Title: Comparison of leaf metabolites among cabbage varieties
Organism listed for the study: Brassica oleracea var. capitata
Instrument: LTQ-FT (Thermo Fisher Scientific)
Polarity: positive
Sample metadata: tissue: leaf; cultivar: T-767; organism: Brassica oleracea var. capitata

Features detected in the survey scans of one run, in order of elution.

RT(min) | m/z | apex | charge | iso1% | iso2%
0.08 | 310.002 | 3.7e4 | - | - | -
0.18 | 1118.639 | 4.7e3 | - | - | -
0.26 | 540.612 | 2.9e4 | - | - | -
0.26 | 380.032 | 1.7e4 | - | - | -
0.26 | 1101.631 | 1.4e4 | - | - | -
0.26 | 608.274 | 6.6e3 | - | - | -
0.26 | 309.986 | 6.3e3 | - | - | -
0.26 | 608.266 | 3.3e3 | - | - | -
0.26 | 1122.554 | 2.8e3 | - | - | -
0.28 | 1119.659 | 1.8e3 | - | - | -
0.28 | 1217.386 | 1.3e3 | - | - | -
0.31 | 235.179 | 2.6e4 | - | - | -
0.31 | 611.267 | 3.1e3 | - | - | -
0.37 | 307.989 | 5.0e3 | - | - | -
0.39 | 1114.984 | 1.5e3 | - | - | -
0.42 | 1080.222 | 4.1e3 | - | - | -
0.42 | 235.167 | 1.8e3 | - | - | -
0.47 | 1217.518 | 3.6e3 | 1 | 80 | -
0.47 | 1123.796 | 2.0e3 | - | - | -
0.56 | 269.948 | 5.4e3 | - | - | -
0.56 | 1280.558 | 2.7e3 | - | - | -
0.59 | 235.179 | 2.6e4 | - | - | -
0.59 | 311.002 | 1.9e4 | - | - | -
0.59 | 313.991 | 4.2e3 | - | - | -
0.61 | 812.403 | 3.5e3 | - | - | -
0.69 | 829.391 | 4.1e3 | - | - | -
0.69 | 223.580 | 2.8e3 | - | - | -
0.69 | 819.397 | 1.9e3 | - | - | -
0.72 | 267.951 | 3.4e4 | - | - | -
0.72 | 312.998 | 1.9e4 | - | - | -
0.72 | 540.947 | 1.6e4 | - | - | -
0.72 | 307.989 | 6.0e3 | - | - | -
0.72 | 541.282 | 5.9e3 | - | - | -
0.72 | 309.986 | 5.5e3 | - | - | -
0.72 | 1103.619 | 2.7e3 | - | - | -
0.72 | 1126.610 | 2.5e3 | - | - | -
0.72 | 818.436 | 2.2e3 | - | - | -
0.77 | 236.179 | 3.0e3 | - | - | -
0.77 | 1123.794 | 2.9e3 | - | - | -
0.77 | 1103.640 | 2.4e3 | - | - | -
0.77 | 1125.762 | 2.2e3 | - | - | -
0.77 | 1119.653 | 1.8e3 | - | - | -
0.77 | 610.319 | 1.6e3 | - | - | -
0.80 | 811.400 | 3.5e4 | - | - | -
0.80 | 267.951 | 2.9e4 | - | - | -
0.80 | 380.032 | 1.6e4 | - | - | -
0.80 | 819.416 | 1.6e4 | - | - | -
0.80 | 313.991 | 1.1e4 | - | - | -
0.80 | 657.266 | 9.4e3 | - | - | -
0.80 | 818.396 | 8.7e3 | - | - | -
0.80 | 308.997 | 8.5e3 | - | - | -
0.80 | 818.369 | 7.2e3 | - | - | -
0.80 | 1495.748 | 7.1e3 | - | - | -
0.80 | 1081.224 | 4.6e3 | - | - | -
0.80 | 986.307 | 4.3e3 | - | - | -
0.80 | 1233.550 | 4.2e3 | - | - | -
0.80 | 266.957 | 3.9e3 | - | - | -
0.80 | 313.004 | 2.8e3 | - | - | -
0.80 | 810.979 | 2.5e3 | - | - | -
0.80 | 822.395 | 2.4e3 | - | - | -
0.90 | 377.041 | 9.1e3 | - | - | -
0.90 | 311.999 | 7.9e3 | - | - | -
0.90 | 1217.606 | 3.0e3 | - | - | -
0.93 | 307.989 | 5.7e3 | - | - | -
0.93 | 1124.537 | 4.2e3 | - | - | -
0.93 | 609.220 | 4.1e3 | - | - | -
0.93 | 378.028 | 2.6e3 | - | - | -
0.96 | 1419.195 | 3.1e3 | - | - | -
1.02 | 1139.586 | 1.6e3 | - | - | -
1.02 | 611.310 | 1.4e3 | - | - | -
1.02 | 1218.650 | 9.8e2 | - | - | -
1.05 | 1124.506 | 1.4e3 | - | - | -
1.13 | 1125.726 | 3.5e3 | - | - | -
1.19 | 821.890 | 2.6e3 | - | - | -
1.22 | 984.312 | 3.3e3 | - | - | -
1.22 | 1142.661 | 2.1e3 | - | - | -
1.25 | 265.954 | 2.3e4 | - | - | -
1.25 | 1080.555 | 7.4e3 | 3 | 128 | -
1.25 | 1217.518 | 4.0e3 | 1 | 104 | -
1.25 | 835.412 | 3.4e3 | - | - | -
1.25 | 810.475 | 3.4e3 | - | - | -
1.25 | 609.221 | 3.2e3 | 1 | 45 | -
1.25 | 1361.215 | 2.7e3 | - | - | -
1.27 | 265.954 | 3.4e4 | - | - | -
1.27 | 267.951 | 2.7e4 | - | - | -
1.27 | 540.612 | 2.4e4 | 3 | 69 | -
1.27 | 380.032 | 1.6e4 | 1 | 21 | -
1.27 | 810.340 | 1.4e4 | 2 | 86 | -
1.27 | 269.948 | 8.7e3 | - | - | -
1.27 | 1080.221 | 8.0e3 | - | - | -
1.27 | 309.986 | 7.3e3 | - | - | -
1.27 | 608.275 | 5.4e3 | - | - | -
1.27 | 609.230 | 5.4e3 | 1 | 26 | -
1.27 | 812.922 | 5.1e3 | - | - | -
1.27 | 611.267 | 4.8e3 | - | - | -
1.27 | 308.009 | 4.6e3 | - | - | -
1.27 | 306.980 | 4.0e3 | - | - | -
1.27 | 819.917 | 3.1e3 | - | - | -
1.27 | 1102.562 | 3.0e3 | - | - | -
1.27 | 1361.154 | 2.8e3 | - | - | -
1.27 | 1127.693 | 2.5e3 | - | - | -
1.27 | 609.335 | 1.5e3 | - | - | -
1.30 | 1114.522 | 2.5e3 | - | - | -
1.30 | 1125.761 | 2.4e3 | - | - | -
1.46 | 307.989 | 4.8e3 | - | - | -
1.49 | 309.004 | 3.9e4 | - | - | -
1.49 | 265.954 | 2.9e4 | - | - | -
1.49 | 311.992 | 1.1e4 | - | - | -
1.49 | 1101.616 | 1.1e4 | - | - | -
1.49 | 811.901 | 9.9e3 | - | - | -
1.49 | 1123.050 | 4.2e3 | - | - | -
1.49 | 812.403 | 4.0e3 | - | - | -
1.49 | 834.388 | 3.0e3 | - | - | -
1.49 | 376.046 | 2.8e3 | - | - | -
1.49 | 312.991 | 2.5e3 | - | - | -
1.52 | 1103.619 | 2.6e3 | - | - | -
1.52 | 821.362 | 2.3e3 | 2 | 70 | -
1.56 | 821.890 | 2.7e3 | - | - | -
1.59 | 309.004 | 3.6e4 | - | - | -
1.59 | 822.411 | 5.5e3 | - | - | -
1.62 | 313.991 | 5.7e3 | - | - | -
1.62 | 1337.876 | 4.5e3 | - | - | -
1.62 | 1279.557 | 3.6e3 | - | - | -
1.62 | 810.827 | 1.7e3 | - | - | -
1.65 | 1217.461 | 3.0e3 | - | - | -
1.70 | 810.341 | 1.0e4 | - | - | -
1.70 | 1123.792 | 3.8e3 | 1 | 48 | -
1.78 | 1080.223 | 3.2e3 | - | - | -
1.81 | 311.002 | 2.3e4 | - | - | -
1.81 | 1280.556 | 3.4e3 | - | - | -
1.81 | 280.006 | 1.9e3 | - | - | -
1.84 | 810.477 | 2.7e3 | - | - | -
1.87 | 1233.551 | 4.4e3 | - | - | -
1.87 | 611.300 | 4.2e3 | - | - | -
1.89 | 380.032 | 2.1e4 | - | - | -
1.89 | 611.264 | 6.2e3 | - | - | -
1.89 | 1220.567 | 4.1e3 | - | - | -
1.89 | 223.576 | 4.0e3 | - | - | -
1.89 | 312.000 | 3.9e3 | - | - | -
1.89 | 1103.637 | 2.5e3 | - | - | -
1.89 | 610.319 | 2.3e3 | - | - | -
1.89 | 1114.983 | 1.8e3 | - | - | -
1.92 | 265.954 | 3.7e4 | - | - | -
1.92 | 540.612 | 3.6e4 | 3 | 66 | -
1.92 | 1114.553 | 2.6e4 | - | - | -
1.92 | 1101.631 | 1.9e4 | - | - | -
1.92 | 834.409 | 1.5e4 | - | - | -
1.92 | 819.416 | 1.5e4 | - | - | -
1.92 | 818.398 | 1.3e4 | - | - | -
1.92 | 579.270 | 1.1e4 | - | - | -
1.92 | 626.278 | 1.0e4 | - | - | -
1.92 | 1080.553 | 1.0e4 | - | - | -
1.92 | 1081.221 | 8.4e3 | - | - | -
1.92 | 1102.619 | 8.0e3 | - | - | -
1.92 | 657.264 | 8.0e3 | - | - | -
1.92 | 265.949 | 7.9e3 | - | - | -
1.92 | 1126.048 | 7.2e3 | - | - | -
1.92 | 818.370 | 7.0e3 | - | - | -
1.92 | 308.977 | 5.8e3 | - | - | -
1.92 | 1125.611 | 5.3e3 | - | - | -
1.92 | 223.574 | 5.2e3 | - | - | -
1.92 | 818.435 | 4.0e3 | - | - | -
1.92 | 625.244 | 3.5e3 | - | - | -
1.92 | 1140.583 | 3.5e3 | - | - | -
1.92 | 1218.477 | 3.3e3 | - | - | -
1.92 | 1126.545 | 3.1e3 | - | - | -
1.92 | 1118.641 | 2.5e3 | - | - | -
1.97 | 1127.692 | 3.9e3 | - | - | -
2.11 | 380.032 | 1.4e4 | - | - | -
2.11 | 821.889 | 2.2e3 | - | - | -
2.11 | 834.869 | 1.6e3 | - | - | -
2.13 | 267.951 | 2.3e4 | - | - | -
2.13 | 1495.732 | 6.3e3 | - | - | -
2.13 | 236.180 | 5.3e3 | - | - | -
2.13 | 313.991 | 4.8e3 | - | - | -
2.13 | 1218.609 | 2.7e3 | - | - | -
2.13 | 310.006 | 2.3e3 | - | - | -
2.16 | 819.399 | 2.9e3 | - | - | -
2.16 | 1123.506 | 1.8e3 | - | - | -
2.24 | 309.986 | 3.0e3 | - | - | -
2.29 | 1126.547 | 3.8e3 | - | - | -
2.29 | 611.276 | 3.0e3 | - | - | -
2.29 | 821.364 | 2.5e3 | - | - | -
2.29 | 312.990 | 2.2e3 | - | - | -
2.29 | 1139.583 | 1.9e3 | - | - | -
2.29 | 843.411 | 1.7e3 | - | - | -
2.32 | 1081.223 | 4.1e3 | - | - | -
2.38 | 1495.718 | 4.4e3 | - | - | -
2.45 | 609.213 | 2.5e3 | - | - | -
2.45 | 376.046 | 2.3e3 | - | - | -
2.51 | 1125.725 | 3.6e3 | - | - | -
2.54 | 609.238 | 3.6e4 | - | - | -
2.54 | 1360.762 | 2.5e4 | 2 | 181 | -
2.54 | 380.032 | 2.4e4 | 1 | 18 | -
2.54 | 540.947 | 1.9e4 | - | - | -
2.54 | 311.992 | 1.7e4 | - | - | -
2.54 | 641.271 | 1.5e4 | - | - | -
2.54 | 1080.889 | 1.5e4 | - | - | -
2.54 | 834.911 | 1.3e4 | - | - | -
2.54 | 811.878 | 1.0e4 | - | - | -
2.54 | 1120.730 | 8.5e3 | - | - | -
2.54 | 309.986 | 7.8e3 | - | - | -
2.54 | 1125.544 | 7.2e3 | - | - | -
2.54 | 611.267 | 6.6e3 | - | - | -
2.54 | 1101.557 | 5.9e3 | - | - | -
2.54 | 308.977 | 5.8e3 | - | - | -
2.54 | 1217.463 | 4.5e3 | - | - | -
2.54 | 497.747 | 3.8e3 | - | - | -
2.54 | 1125.762 | 3.1e3 | - | - | -
2.56 | 1116.058 | 7.6e3 | - | - | -
2.56 | 821.862 | 4.5e3 | - | - | -
2.56 | 1118.648 | 3.3e3 | - | - | -
2.56 | 380.039 | 3.1e3 | - | - | -
2.59 | 608.274 | 5.6e3 | - | - | -
2.59 | 818.897 | 4.1e3 | - | - | -
2.59 | 223.577 | 3.9e3 | - | - | -
2.59 | 223.579 | 2.9e3 | - | - | -
2.62 | 835.410 | 3.9e3 | - | - | -
2.62 | 1361.715 | 2.3e3 | - | - | -
2.62 | 1218.464 | 2.3e3 | - | - | -
2.62 | 818.435 | 1.7e3 | - | - | -
2.66 | 1233.551 | 3.1e3 | - | - | -
2.66 | 821.359 | 2.7e3 | - | - | -
2.69 | 1220.565 | 5.3e3 | - | - | -
2.69 | 1103.614 | 2.7e3 | - | - | -
2.72 | 236.184 | 3.5e4 | - | - | -
2.72 | 810.476 | 3.5e3 | 2 | 75 | -
2.72 | 378.028 | 2.3e3 | - | - | -
2.75 | 311.001 | 4.1e4 | - | - | -
2.75 | 267.951 | 2.9e4 | - | - | -
2.75 | 235.176 | 1.7e4 | - | - | -
2.75 | 1123.717 | 1.7e4 | - | - | -
2.75 | 810.841 | 1.1e4 | - | - | -
2.75 | 1102.636 | 9.7e3 | - | - | -
2.75 | 269.948 | 6.6e3 | - | - | -
2.75 | 1495.742 | 5.8e3 | - | - | -
2.75 | 541.281 | 5.1e3 | - | - | -
2.75 | 610.241 | 4.4e3 | - | - | -
2.75 | 267.946 | 4.1e3 | - | - | -
2.75 | 812.920 | 3.9e3 | - | - | -
2.81 | 1337.877 | 3.3e3 | - | - | -
2.81 | 1123.793 | 3.2e3 | - | - | -
2.81 | 1114.522 | 2.2e3 | - | - | -
2.88 | 984.313 | 3.8e3 | - | - | -
2.88 | 310.008 | 2.0e3 | - | - | -
2.91 | 236.184 | 3.4e4 | - | - | -
2.91 | 844.459 | 4.9e3 | - | - | -
2.91 | 1081.223 | 4.2e3 | - | - | -
2.91 | 309.986 | 3.9e3 | - | - | -
2.91 | 235.186 | 3.3e3 | - | - | -
2.91 | 625.256 | 2.1e3 | - | - | -
2.91 | 818.870 | 2.0e3 | - | - | -
2.91 | 610.320 | 1.6e3 | - | - | -
2.94 | 1101.616 | 7.3e3 | - | - | -
2.94 | 1080.889 | 6.9e3 | - | - | -
2.94 | 379.038 | 6.9e3 | - | - | -
2.94 | 307.989 | 5.4e3 | - | - | -
2.94 | 1361.211 | 2.9e3 | - | - | -
2.94 | 1217.607 | 2.8e3 | - | - | -
2.94 | 609.325 | 2.6e3 | - | - | -
2.94 | 1116.024 | 2.1e3 | - | - | -
2.97 | 269.948 | 5.3e3 | - | - | -
2.97 | 1125.729 | 3.7e3 | - | - | -
3.00 | 312.001 | 2.5e3 | - | - | -
3.05 | 611.311 | 1.9e3 | - | - | -
3.13 | 311.994 | 3.8e4 | 1 | 21 | -
3.13 | 236.182 | 5.2e3 | - | - | -
3.16 | 821.391 | 3.2e3 | - | - | -
3.16 | 1118.656 | 2.0e3 | - | - | -
3.19 | 267.951 | 1.4e4 | - | - | -
3.22 | 377.041 | 5.5e3 | - | - | -
3.22 | 379.038 | 4.2e3 | - | - | -
3.22 | 307.989 | 3.2e3 | - | - | -
3.33 | 378.030 | 3.5e3 | - | - | -
3.33 | 835.412 | 2.9e3 | - | - | -
3.33 | 223.583 | 1.8e3 | - | - | -
3.35 | 843.409 | 2.4e3 | - | - | -
3.35 | 1217.606 | 1.9e3 | - | - | -
3.35 | 1139.573 | 1.7e3 | - | - | -
3.38 | 309.004 | 2.0e4 | - | - | -
3.38 | 380.032 | 1.1e4 | - | - | -
3.38 | 812.921 | 2.1e3 | - | - | -
3.41 | 311.995 | 3.9e4 | - | - | -
3.41 | 311.001 | 2.3e4 | - | - | -
3.41 | 1102.560 | 1.6e3 | - | - | -
3.44 | 829.892 | 2.7e3 | - | - | -
3.44 | 821.892 | 2.4e3 | - | - | -
3.47 | 1081.221 | 4.8e3 | - | - | -
3.50 | 1101.616 | 7.0e3 | 1 | 68 | -
3.60 | 309.005 | 1.6e4 | - | - | -
3.60 | 611.276 | 3.6e3 | - | - | -
3.60 | 308.977 | 2.1e3 | - | - | -
3.63 | 378.040 | 3.3e3 | - | - | -
3.63 | 811.941 | 1.5e3 | - | - | -
3.66 | 309.004 | 2.7e4 | - | - | -
3.66 | 311.001 | 2.6e4 | - | - | -
3.66 | 380.032 | 9.4e3 | - | - | -
3.66 | 1139.731 | 1.7e3 | - | - | -
3.69 | 1107.707 | 2.5e3 | - | - | -
3.72 | 1122.550 | 2.6e3 | 2 | 80 | -
3.72 | 611.309 | 1.9e3 | - | - | -
3.77 | 609.269 | 2.9e4 | - | - | -
3.77 | 1103.622 | 2.2e3 | - | - | -
3.79 | 265.954 | 2.7e4 | - | - | -
3.79 | 986.309 | 3.3e3 | - | - | -
3.79 | 821.363 | 2.0e3 | - | - | -
3.79 | 1119.656 | 1.9e3 | - | - | -
3.82 | 812.403 | 2.2e3 | - | - | -
3.85 | 818.898 | 3.2e3 | - | - | -
3.91 | 609.239 | 4.3e4 | 1 | 19 | -
3.91 | 267.951 | 4.3e4 | - | - | -
3.91 | 540.613 | 4.1e4 | 3 | 71 | -
3.91 | 818.415 | 4.1e4 | 2 | 71 | -
3.91 | 235.183 | 3.1e4 | - | - | -
3.91 | 380.032 | 2.4e4 | - | - | -
3.91 | 1360.764 | 2.3e4 | 2 | 171 | -
3.91 | 312.998 | 2.0e4 | - | - | -
3.91 | 1114.555 | 1.9e4 | 1 | 89 | -
3.91 | 1101.632 | 1.7e4 | 1 | 68 | 21
3.91 | 641.271 | 1.5e4 | - | - | -
3.91 | 269.948 | 1.3e4 | - | - | -
3.91 | 834.410 | 1.2e4 | 2 | 95 | -
3.91 | 1124.722 | 1.1e4 | - | - | -
3.91 | 309.986 | 9.7e3 | - | - | -
3.91 | 379.039 | 9.6e3 | - | - | -
3.91 | 313.992 | 8.9e3 | - | - | -
3.91 | 579.271 | 8.8e3 | - | - | -
3.91 | 829.391 | 7.5e3 | 2 | 82 | -
3.91 | 1116.058 | 7.4e3 | - | - | -
3.91 | 626.280 | 7.0e3 | - | - | -
3.91 | 1101.556 | 5.3e3 | - | - | -
3.91 | 1080.221 | 4.9e3 | 3 | 146 | -
3.91 | 611.300 | 4.1e3 | - | - | -
3.91 | 235.174 | 4.1e3 | - | - | -
3.91 | 265.957 | 4.0e3 | - | - | -
3.91 | 1127.693 | 3.8e3 | - | - | -
3.91 | 308.977 | 3.6e3 | - | - | -
3.91 | 1118.651 | 3.2e3 | - | - | -
3.93 | 265.954 | 4.2e4 | - | - | -
3.93 | 811.401 | 3.1e4 | - | - | -
3.93 | 818.398 | 6.1e3 | - | - | -
3.93 | 609.229 | 5.0e3 | - | - | -
3.93 | 818.371 | 3.8e3 | 2 | 83 | -
3.93 | 1361.163 | 3.3e3 | - | - | -
3.93 | 1126.623 | 2.1e3 | - | - | -
3.93 | 380.023 | 1.6e3 | - | - | -
3.98 | 235.179 | 2.8e4 | - | - | -
3.98 | 308.998 | 3.7e3 | - | - | -
3.98 | 1233.549 | 3.1e3 | - | - | -
3.98 | 1218.463 | 3.0e3 | - | - | -
4.01 | 378.026 | 3.3e3 | - | - | -
4.04 | 821.863 | 1.8e3 | - | - | -
4.16 | 235.179 | 2.2e4 | - | - | -
4.16 | 1253.537 | 2.2e3 | - | - | -
4.16 | 1141.594 | 1.7e3 | - | - | -
4.16 | 1101.809 | 1.5e3 | - | - | -
4.20 | 380.032 | 9.2e3 | - | - | -
4.20 | 1280.557 | 2.4e3 | - | - | -
4.20 | 607.243 | 1.3e3 | - | - | -
4.20 | 1219.468 | 1.3e3 | - | - | -
4.23 | 312.998 | 8.6e3 | - | - | -
4.23 | 608.274 | 5.8e3 | - | - | -
4.23 | 829.891 | 2.8e3 | - | - | -
4.26 | 236.184 | 2.5e4 | - | - | -
4.26 | 378.041 | 3.9e3 | - | - | -
4.26 | 1217.517 | 3.4e3 | - | - | -
4.26 | 309.986 | 3.4e3 | - | - | -
4.26 | 1419.697 | 2.8e3 | - | - | -
4.26 | 609.219 | 2.7e3 | - | - | -
4.26 | 308.977 | 2.0e3 | - | - | -
4.29 | 267.951 | 1.6e4 | - | - | -
4.29 | 1279.559 | 2.4e3 | - | - | -
4.29 | 1119.645 | 1.4e3 | - | - | -
4.32 | 1123.794 | 2.9e3 | - | - | -
4.32 | 985.317 | 2.6e3 | - | - | -
4.32 | 609.326 | 1.5e3 | - | - | -
4.32 | 810.978 | 1.4e3 | - | - | -
4.35 | 309.004 | 2.3e4 | - | - | -
4.35 | 312.998 | 7.9e3 | - | - | -
4.42 | 818.870 | 1.7e3 | - | - | -
4.45 | 1101.616 | 7.2e3 | - | - | -
4.45 | 1115.523 | 3.4e3 | - | - | -
4.45 | 1139.574 | 2.3e3 | - | - | -
4.48 | 1218.457 | 2.1e3 | - | - | -
4.48 | 1123.507 | 2.0e3 | - | - | -
4.48 | 609.344 | 1.2e3 | - | - | -
4.51 | 309.004 | 2.0e4 | - | - | -
4.54 | 267.952 | 1.0e4 | - | - | -
4.54 | 1217.605 | 1.7e3 | - | - | -
4.57 | 609.325 | 1.8e3 | - | - | -
4.57 | 819.377 | 1.0e3 | - | - | -
4.60 | 378.041 | 2.8e3 | - | - | -
4.65 | 1122.552 | 1.6e3 | - | - | -
4.79 | 1127.690 | 2.3e3 | - | - | -
4.79 | 1419.188 | 2.2e3 | - | - | -
4.79 | 611.309 | 1.9e3 | - | - | -
4.79 | 310.008 | 1.8e3 | - | - | -
4.82 | 829.892 | 3.6e3 | - | - | -
4.82 | 631.263 | 2.2e3 | - | - | -
4.82 | 1102.560 | 1.8e3 | - | - | -
